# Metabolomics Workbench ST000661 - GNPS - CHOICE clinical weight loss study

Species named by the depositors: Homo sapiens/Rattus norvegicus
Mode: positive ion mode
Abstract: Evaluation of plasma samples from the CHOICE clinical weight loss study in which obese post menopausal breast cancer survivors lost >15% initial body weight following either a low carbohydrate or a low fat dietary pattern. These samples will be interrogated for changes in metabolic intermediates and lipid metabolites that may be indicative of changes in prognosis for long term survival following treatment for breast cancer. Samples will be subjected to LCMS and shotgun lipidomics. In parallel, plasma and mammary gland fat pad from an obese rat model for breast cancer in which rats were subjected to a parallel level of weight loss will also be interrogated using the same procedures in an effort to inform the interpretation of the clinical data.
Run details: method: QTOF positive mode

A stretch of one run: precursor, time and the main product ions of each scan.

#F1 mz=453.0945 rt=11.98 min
strong (>30%): 217.0169 259.0651
medium (5-30%): 259.0901 453.0944

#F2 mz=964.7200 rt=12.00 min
strong (>30%): 879.7416 964.7232
medium (5-30%): 882.7590 904.7432 906.7628
weak (<5%): 601.5136 629.5469 691.6703 928.7366 946.7769 961.6628

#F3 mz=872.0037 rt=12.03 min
strong (>30%): 573.4879 574.4917 600.5077 854.7332
medium (5-30%): 572.4775 575.5043 576.5085 577.5238 589.4875 598.4933 599.5042 602.5206 615.4962 836.7241
weak (<5%): 121.1015 263.2371 277.2169 524.4789 550.4913 571.4745 597.4832 601.5130 626.5175

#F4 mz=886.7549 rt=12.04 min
strong (>30%): 587.5040 589.5178 599.5062 601.5192 869.7606 879.7387
medium (5-30%): 575.5027 580.5406 597.4883 603.5338 605.5278 606.5495 623.4875 869.7301
weak (<5%): 263.2445 339.2921 577.5151 579.5483 588.4948 600.4933 604.5269 798.6265 851.7736 868.7090 868.7422 884.0215

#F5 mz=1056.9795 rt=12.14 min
strong (>30%): 1056.9879
medium (5-30%): 601.5203 757.7075 759.7239
weak (<5%): 195.0357 523.4751 549.4887 561.4894 575.4995 577.5132 587.5035 603.5389 615.5375 743.6920 771.7321 783.7222 785.7349 797.7339 862.7582 1021.9518 1039.9631 1053.4313 1053.6421

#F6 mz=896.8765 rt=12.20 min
strong (>30%): 599.5040 879.7456
medium (5-30%): 575.5037 597.4877 601.5190 896.8780
weak (<5%): 263.2362 337.2744 614.6225 623.5047 861.7329 893.9283

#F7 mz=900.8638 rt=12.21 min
strong (>30%): 601.5190 603.5333 883.7747
medium (5-30%): 599.5040 600.5076 602.5243
weak (<5%): 263.2369 265.2528 339.2899 627.5325 865.7635 897.9390

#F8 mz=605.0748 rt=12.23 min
strong (>30%): 217.0175 411.0459
medium (5-30%): 605.0721
weak (<5%): 587.0534

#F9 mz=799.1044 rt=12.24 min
strong (>30%): 217.0175 411.0463 605.0766
medium (5-30%): 525.4775 587.0552 799.1041
weak (<5%): 393.0367 524.4785 552.5096 553.5056 781.0775

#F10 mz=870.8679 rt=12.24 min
strong (>30%): 573.4870 599.5031 853.7275
medium (5-30%): 549.4875 571.4730 575.5022 597.4872 601.5156 870.8652
weak (<5%): 263.2362 337.2745 625.5219 835.7176 867.9880

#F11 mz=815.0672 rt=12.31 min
strong (>30%): 427.0114 603.0306 621.0395 797.0583 815.0731
medium (5-30%): 445.0222
weak (<5%): 232.9852 324.9037 411.0490

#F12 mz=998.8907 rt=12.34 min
strong (>30%): 998.8895
medium (5-30%): 165.0914 570.5248
weak (<5%): 142.1587 195.0351 428.3661 429.3755 568.5132 569.5168 603.5374 855.7241 902.7429 913.7477 913.8110 938.7323 995.6807 995.7707

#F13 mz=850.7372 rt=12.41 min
strong (>30%): 551.5020 577.5178
medium (5-30%): 552.5050 576.5058
weak (<5%): 549.4869 550.4905 553.5087 575.5012 579.5271 605.5463

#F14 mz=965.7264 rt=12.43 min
strong (>30%): 880.7435 965.7205
medium (5-30%): 883.7671 905.7617 907.7670
weak (<5%): 599.5060 879.7288 947.7636 948.7833 953.7542

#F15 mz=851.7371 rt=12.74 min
strong (>30%): 552.5063 577.5184 578.5222
medium (5-30%): 551.5027
weak (<5%): 549.4872 550.4910 553.5101 576.5074 606.5518 849.0463

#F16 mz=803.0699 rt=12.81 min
strong (>30%): 393.0363 609.0475 803.0728
weak (<5%): 217.0174

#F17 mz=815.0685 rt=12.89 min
strong (>30%): 427.0119 603.0294 621.0418 797.0607 815.0699
weak (<5%): 232.9827 324.9085 445.0234

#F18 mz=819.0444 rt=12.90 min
strong (>30%): 819.0466
medium (5-30%): 393.0349 431.0089 521.4577 601.5298 607.0285 624.9817 625.0322 625.0527 801.0575 801.7094
weak (<5%): 217.0153 391.0221 427.0096 429.9994 449.0016 519.4308 519.4496 519.4822 521.4985 545.4423 573.4786 603.0270 623.0099 624.9993 626.9895 633.5908 738.8550 758.8619 759.0291 788.0899

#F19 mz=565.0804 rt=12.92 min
strong (>30%): 371.0552
medium (5-30%): 195.0359 310.9972 329.0076 565.0834
weak (<5%): 116.9683 268.9498 353.0443

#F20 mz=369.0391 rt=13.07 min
strong (>30%): 195.0352 326.9900 369.0385
medium (5-30%): 116.9677 156.9992 193.0199 308.9901 351.0243
weak (<5%): 127.0927 128.9679 224.8853 266.9377 327.0858

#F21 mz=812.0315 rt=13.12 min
strong (>30%): 618.0061
medium (5-30%): 441.9877 812.0347
weak (<5%): 515.8995 531.8961 575.9600

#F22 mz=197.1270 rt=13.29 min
strong (>30%): 113.0368 116.9678 155.0824 197.1270
medium (5-30%): 88.9376 114.9536 117.9721 118.9760 127.0531 127.0857 155.0983
weak (<5%): 59.0663 92.9352 112.0510 113.9468 113.9597 115.9535 134.9781 137.9053 154.9951 155.0547 155.9806

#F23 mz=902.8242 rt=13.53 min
strong (>30%): 603.5331 902.8162
medium (5-30%): 601.5154 602.5191 605.5452
weak (<5%): 601.5399 604.5364 885.7917

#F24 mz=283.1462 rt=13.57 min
strong (>30%): 114.9617
medium (5-30%): 96.9507 139.0148 171.0234 227.0874 241.1143 283.1482
weak (<5%): 59.0657 84.0855 116.9673 127.0868 140.0728 181.0576 182.0793 195.0367 200.9737 223.1082 241.1505

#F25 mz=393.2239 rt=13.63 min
strong (>30%): 149.0231 195.0358
medium (5-30%): 116.9691 167.0339 232.9825 376.2619 393.2217
weak (<5%): 57.0755 71.0893 84.0829 113.1343 115.0747 196.0400 199.1439 261.1477 293.0086 310.1419 310.1554 310.9821 351.2078 352.0483 375.0340

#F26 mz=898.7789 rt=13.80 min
strong (>30%): 898.7864
medium (5-30%): 599.5023 601.5143 881.7593

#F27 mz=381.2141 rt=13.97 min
strong (>30%): 172.9453 195.0368 214.9883 260.9598
medium (5-30%): 84.0824 116.9678 127.0889 149.0211 150.0256 154.9334 214.9564 216.9411 257.0414 298.9418 321.2271 338.9671 339.2125 339.9794
weak (<5%): 112.9232 214.9502 265.2671 323.1678
